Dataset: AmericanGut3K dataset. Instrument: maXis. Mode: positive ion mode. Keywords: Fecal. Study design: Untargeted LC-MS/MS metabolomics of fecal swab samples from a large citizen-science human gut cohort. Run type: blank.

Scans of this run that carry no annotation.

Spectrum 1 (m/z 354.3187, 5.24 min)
# Mass | RelativeIntensity
75.025 | 13
95.017 | 31
103.056 | 11
117.071 | 16
135.087 | 14
147.080 | 22
163.116 | 12
313.289 | 29
329.280 | 11
331.307 | 100
332.311 | 36
349.313 | 43
350.308 | 15
354.321 | 72

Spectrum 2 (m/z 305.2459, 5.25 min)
# Mass | RelativeIntensity
95.050 | 8
99.080 | 5
122.105 | 6
137.098 | 5
141.112 | 6
171.012 | 13
171.035 | 6
183.011 | 6
185.149 | 8
251.246 | 9
285.272 | 6
301.173 | 5
303.270 | 5
305.247 | 100

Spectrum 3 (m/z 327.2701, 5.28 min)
# Mass | RelativeIntensity
77.008 | 8
81.071 | 7
95.016 | 58
97.107 | 3
109.105 | 3
113.028 | 14
153.091 | 5
249.260 | 4
293.224 | 7
309.261 | 4
311.226 | 5
325.261 | 6
325.287 | 3
327.272 | 100

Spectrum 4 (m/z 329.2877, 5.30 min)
# Mass | RelativeIntensity
77.005 | 38
95.015 | 78
109.067 | 8
113.026 | 22
123.117 | 7
171.012 | 9
181.125 | 9
183.103 | 6
197.190 | 12
295.229 | 7
307.212 | 14
310.240 | 7
327.272 | 100
329.285 | 18

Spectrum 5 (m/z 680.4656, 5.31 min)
# Mass | RelativeIntensity
133.083 | 6
319.230 | 7
321.241 | 14
335.215 | 7
337.241 | 8
351.215 | 6
367.268 | 10
381.240 | 20
382.249 | 7
383.256 | 36
384.254 | 15
456.211 | 6
678.474 | 6
680.464 | 100

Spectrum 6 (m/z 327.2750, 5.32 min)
# Mass | RelativeIntensity
77.007 | 33
95.016 | 68
99.082 | 6
113.026 | 31
121.103 | 6
141.072 | 6
183.103 | 5
217.160 | 5
293.210 | 8
309.269 | 6
311.245 | 7
311.278 | 8
325.292 | 6
327.271 | 100

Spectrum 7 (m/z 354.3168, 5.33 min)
# Mass | RelativeIntensity
75.028 | 25
77.003 | 15
93.040 | 17
95.016 | 17
117.073 | 12
131.088 | 17
135.084 | 9
171.048 | 9
173.135 | 12
313.293 | 30
331.303 | 100
332.307 | 12
349.311 | 53
352.297 | 9

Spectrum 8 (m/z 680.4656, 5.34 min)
# Mass | RelativeIntensity
319.225 | 32
321.196 | 13
321.241 | 53
337.241 | 12
353.286 | 12
365.249 | 12
367.265 | 17
381.246 | 38
383.264 | 48
384.273 | 12
561.291 | 16
619.331 | 11
678.458 | 14
680.461 | 100

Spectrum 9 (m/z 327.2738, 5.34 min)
# Mass | RelativeIntensity
77.006 | 19
82.074 | 6
95.016 | 52
113.027 | 23
117.037 | 6
123.083 | 8
189.162 | 7
205.008 | 7
223.200 | 6
309.274 | 7
325.230 | 8
325.270 | 12
325.317 | 7
327.272 | 100

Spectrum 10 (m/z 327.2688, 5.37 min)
# Mass | RelativeIntensity
77.007 | 10
95.017 | 50
113.027 | 30
118.033 | 3
125.132 | 4
153.168 | 4
187.111 | 3
211.168 | 5
225.186 | 3
231.178 | 5
293.216 | 4
325.249 | 7
325.314 | 3
327.272 | 100

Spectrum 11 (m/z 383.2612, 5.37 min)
# Mass | RelativeIntensity
109.066 | 4
243.107 | 3
261.161 | 3
314.275 | 3
315.186 | 4
333.200 | 3
356.260 | 3
361.199 | 3
365.110 | 4
365.245 | 7
381.243 | 43
381.327 | 14
381.384 | 4
383.257 | 100

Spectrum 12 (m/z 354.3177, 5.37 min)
# Mass | RelativeIntensity
93.037 | 15
95.017 | 15
117.073 | 6
121.071 | 5
131.090 | 6
135.084 | 5
145.107 | 5
202.964 | 5
313.281 | 15
331.303 | 100
332.307 | 16
349.315 | 13
350.318 | 7
354.318 | 33

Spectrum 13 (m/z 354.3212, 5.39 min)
# Mass | RelativeIntensity
75.026 | 23
93.036 | 21
95.017 | 41
117.074 | 30
131.091 | 26
135.083 | 12
149.099 | 14
313.294 | 37
315.296 | 13
331.303 | 100
332.307 | 30
349.311 | 34
350.313 | 17
354.318 | 58

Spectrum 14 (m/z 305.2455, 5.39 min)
# Mass | RelativeIntensity
113.062 | 7
115.095 | 7
155.014 | 8
171.011 | 15
217.123 | 11
226.901 | 7
232.152 | 8
239.117 | 10
252.862 | 7
281.696 | 7
291.270 | 8
297.686 | 7
303.186 | 15
305.241 | 100

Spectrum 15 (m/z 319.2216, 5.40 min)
# Mass | RelativeIntensity
81.036 | 1
85.101 | 2
121.103 | 2
139.077 | 1
146.082 | 1
202.775 | 1
229.146 | 1
255.075 | 1
282.247 | 2
300.354 | 1
303.195 | 1
315.744 | 1
316.233 | 1
319.225 | 100

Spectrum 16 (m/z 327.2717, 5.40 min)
# Mass | RelativeIntensity
77.007 | 24
95.016 | 54
95.088 | 6
111.122 | 5
113.027 | 7
115.025 | 4
141.089 | 4
143.050 | 3
143.089 | 4
169.052 | 3
183.105 | 4
225.182 | 3
307.262 | 7
327.270 | 100

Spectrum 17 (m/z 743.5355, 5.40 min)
# Mass | RelativeIntensity
341.118 | 5
365.255 | 8
381.240 | 30
382.245 | 7
383.257 | 100
384.259 | 22
385.263 | 6
399.256 | 6
445.378 | 5
560.336 | 5
740.400 | 16
740.494 | 6
741.393 | 10
741.454 | 7

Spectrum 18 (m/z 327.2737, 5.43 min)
# Mass | RelativeIntensity
77.005 | 12
95.016 | 49
96.018 | 5
113.028 | 13
118.034 | 4
125.135 | 5
135.082 | 6
220.113 | 3
238.134 | 4
307.261 | 5
309.245 | 4
311.222 | 4
325.265 | 14
327.271 | 100

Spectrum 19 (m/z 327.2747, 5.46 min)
# Mass | RelativeIntensity
77.005 | 25
95.016 | 51
96.018 | 4
97.066 | 4
117.073 | 4
121.076 | 4
121.099 | 6
134.105 | 4
161.097 | 5
197.191 | 5
267.261 | 5
307.255 | 4
325.259 | 14
327.272 | 100

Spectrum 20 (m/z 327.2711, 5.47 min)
# Mass | RelativeIntensity
77.007 | 14
81.071 | 4
95.016 | 48
95.087 | 6
97.103 | 5
109.103 | 5
113.026 | 19
115.079 | 4
123.113 | 5
247.208 | 4
249.257 | 4
309.262 | 6
325.264 | 4
327.271 | 100

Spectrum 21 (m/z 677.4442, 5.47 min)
# Mass | RelativeIntensity
89.059 | 14
176.135 | 13
247.202 | 13
319.224 | 40
321.245 | 64
335.223 | 24
343.266 | 13
367.258 | 13
381.243 | 79
382.246 | 11
383.265 | 33
384.259 | 11
413.255 | 10
677.444 | 100

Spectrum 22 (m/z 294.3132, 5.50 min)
# Mass | RelativeIntensity
85.028 | 2
85.103 | 3
95.048 | 4
95.083 | 3
109.102 | 4
121.102 | 3
139.077 | 2
167.139 | 2
221.188 | 4
235.201 | 3
277.211 | 3
279.230 | 2
292.303 | 4
294.314 | 100

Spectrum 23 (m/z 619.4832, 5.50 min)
# Mass | RelativeIntensity
245.937 | 25
246.919 | 20
247.933 | 17
319.224 | 44
321.241 | 100
322.243 | 30
331.954 | 16
393.973 | 23
413.978 | 19
455.984 | 21
475.996 | 19
477.992 | 25
540.003 | 56
558.016 | 23

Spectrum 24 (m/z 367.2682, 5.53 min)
# Mass | RelativeIntensity
135.122 | 9
142.932 | 5
157.069 | 9
171.138 | 6
183.060 | 5
227.127 | 8
273.259 | 6
345.268 | 6
345.775 | 11
346.090 | 6
349.277 | 10
365.240 | 19
365.288 | 9
367.266 | 100

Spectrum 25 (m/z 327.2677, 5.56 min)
# Mass | RelativeIntensity
77.006 | 20
85.101 | 6
95.016 | 70
109.101 | 3
113.027 | 37
117.037 | 6
131.050 | 3
145.070 | 3
161.097 | 4
249.251 | 3
267.230 | 4
309.295 | 3
325.259 | 6
327.271 | 100

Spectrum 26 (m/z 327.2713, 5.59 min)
# Mass | RelativeIntensity
77.006 | 25
95.016 | 85
95.084 | 5
96.016 | 6
97.103 | 5
110.035 | 4
113.024 | 19
117.038 | 6
169.159 | 4
249.265 | 4
281.236 | 6
307.260 | 5
309.260 | 8
327.273 | 100

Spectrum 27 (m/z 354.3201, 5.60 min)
# Mass | RelativeIntensity
75.028 | 18
79.021 | 20
93.037 | 31
95.017 | 28
117.072 | 23
125.061 | 19
131.090 | 18
135.084 | 21
149.099 | 25
313.297 | 41
331.302 | 100
332.307 | 31
349.315 | 60
354.321 | 72

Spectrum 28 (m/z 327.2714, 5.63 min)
# Mass | RelativeIntensity
77.006 | 32
83.088 | 4
95.016 | 49
95.048 | 3
96.016 | 3
97.100 | 5
111.080 | 3
113.026 | 11
118.029 | 3
149.137 | 4
307.270 | 3
309.257 | 3
310.255 | 3
327.271 | 100

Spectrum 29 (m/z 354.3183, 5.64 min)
# Mass | RelativeIntensity
75.027 | 18
77.007 | 13
95.017 | 27
117.076 | 24
131.088 | 24
149.099 | 19
313.291 | 33
314.292 | 12
331.303 | 100
332.307 | 21
339.231 | 11
349.313 | 48
350.316 | 18
354.320 | 66

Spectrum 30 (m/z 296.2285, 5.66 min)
# Mass | RelativeIntensity
95.049 | 26
95.085 | 8
109.103 | 4
141.092 | 3
211.203 | 3
221.189 | 10
237.177 | 3
257.208 | 8
261.225 | 3
267.234 | 6
268.230 | 5
279.232 | 29
280.232 | 6
294.316 | 100
